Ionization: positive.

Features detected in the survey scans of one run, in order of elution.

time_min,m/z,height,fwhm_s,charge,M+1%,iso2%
8.67,142.991,4.0e1,17,-,-,-
8.67,187.924,3.6e1,9,-,-,-
8.68,149.934,7.5e1,5,-,-,-
8.72,140.994,9.4e1,8,-,-,-
8.73,243.882,3.9e1,6,1,21,-
8.74,140.990,1.0e2,7,-,-,-
8.74,139.988,8.7e1,138,-,-,-
8.74,114.959,4.4e1,22,-,-,-
8.74,119.959,3.6e1,39,-,-,-
8.79,186.980,7.4e1,21,-,-,-
8.80,156.991,3.5e1,20,-,-,-
8.82,243.887,3.8e1,7,-,-,-
8.84,141.958,4.9e1,12,-,-,-
8.85,114.959,3.9e1,30,-,-,-
8.85,185.925,3.5e1,5,-,-,-
8.86,125.966,6.3e1,23,-,-,-
8.88,141.983,3.6e1,5,-,-,-
8.96,112.516,4.1e1,4,-,-,-
8.96,140.996,7.7e1,11,-,-,-
8.98,178.990,4.7e1,13,-,-,-
8.99,243.887,4.4e1,9,-,-,-
9.00,149.024,1.1e2,18,-,-,-
9.00,101.009,8.9e1,532,-,-,-
9.00,158.963,6.4e1,12,-,-,-
9.02,177.055,1.4e2,19,-,-,-
9.03,142.991,4.1e1,9,-,-,-
9.03,187.921,3.5e1,6,-,-,-
9.05,141.958,4.8e1,18,-,-,-
9.05,100.960,4.4e1,6,-,-,-
9.07,100.011,1.4e2,520,-,-,-
9.07,158.965,6.1e1,10,-,-,-
9.10,154.967,6.6e1,46,-,-,-
9.12,125.968,5.4e1,5,-,-,-
9.15,140.994,1.0e2,16,-,-,-
9.17,145.955,9.9e1,83,-,-,-
9.17,182.962,6.3e1,11,-,-,-
9.17,142.991,4.1e1,6,-,-,-
9.18,158.962,5.9e1,14,-,-,-
9.19,289.292,4.3e1,9,-,-,-
9.23,140.953,7.0e1,4,-,-,-
9.24,178.992,4.8e1,27,-,-,-
9.24,113.963,4.2e1,6,-,-,-
9.27,142.988,4.6e1,7,-,-,-
9.27,111.520,4.6e1,10,-,-,-
9.27,141.988,4.0e1,4,-,-,-
9.27,297.083,3.7e1,49,-,-,-
9.27,133.932,3.7e1,70,-,-,-
9.34,142.992,4.1e1,15,-,-,-
9.35,243.885,5.2e1,15,-,-,-
9.35,114.956,3.7e1,5,-,-,-
9.36,141.957,3.9e1,11,-,-,-
9.39,100.960,4.1e1,12,-,-,-
9.45,140.992,9.1e1,9,-,-,-
9.45,125.966,6.0e1,86,-,-,-
9.45,243.885,5.4e1,4,-,-,-
9.47,101.073,4.9e1,10,-,-,-
9.48,149.933,9.6e1,205,-,-,-
9.48,316.282,6.0e1,11,-,-,-
9.48,114.958,4.3e1,41,-,-,-
9.50,288.286,5.7e1,3,-,-,-
9.52,655.280,3.7e1,22,-,-,-
9.54,622.284,5.2e1,3,-,-,-
9.56,178.989,3.8e1,7,-,-,-
9.57,243.885,5.7e1,4,-,-,-
9.58,101.070,4.1e1,7,-,-,-
9.60,113.965,4.8e1,92,-,-,-
9.60,156.991,3.5e1,9,-,-,-
9.61,145.955,9.8e1,51,-,-,-
9.64,243.883,5.3e1,3,-,-,-
9.68,140.992,1.0e2,12,-,-,-
9.68,140.954,6.5e1,17,-,-,-
9.68,928.351,3.4e1,10,-,-,-
9.69,141.956,4.0e1,12,-,-,-
9.70,621.272,9.6e1,30,-,-,-
9.71,622.274,8.1e1,12,-,-,-
9.71,153.128,4.4e1,14,-,-,-
9.72,178.992,4.8e1,35,-,-,-
9.72,141.985,3.4e1,13,-,-,-
9.72,133.932,3.4e1,14,-,-,-
9.72,928.366,3.6e1,17,-,-,-
9.74,210.194,4.8e1,18,-,-,-
9.76,243.884,5.4e1,7,-,-,-
9.77,622.280,7.1e1,10,-,-,-
9.77,464.673,6.4e1,28,-,-,-
9.78,186.980,7.9e1,56,-,-,-
9.80,100.960,4.3e1,17,-,-,-
9.80,185.998,3.7e1,5,-,-,-
9.82,325.237,4.7e1,9,1,24,-
9.84,149.021,5.0e1,8,-,-,-
9.86,297.081,3.9e1,8,-,-,-
9.87,245.881,3.9e1,5,-,-,-
9.89,137.967,6.4e1,2,-,-,-
9.89,141.983,4.2e1,7,-,-,-
9.89,325.231,3.7e1,23,-,-,-
9.89,153.129,4.5e1,12,-,-,-
9.90,622.274,5.7e1,14,-,-,-
9.92,140.996,9.1e1,10,-,-,-
9.92,182.963,7.0e1,65,-,-,-
9.96,337.234,3.5e1,5,-,-,-
9.98,199.172,3.5e1,5,-,-,-
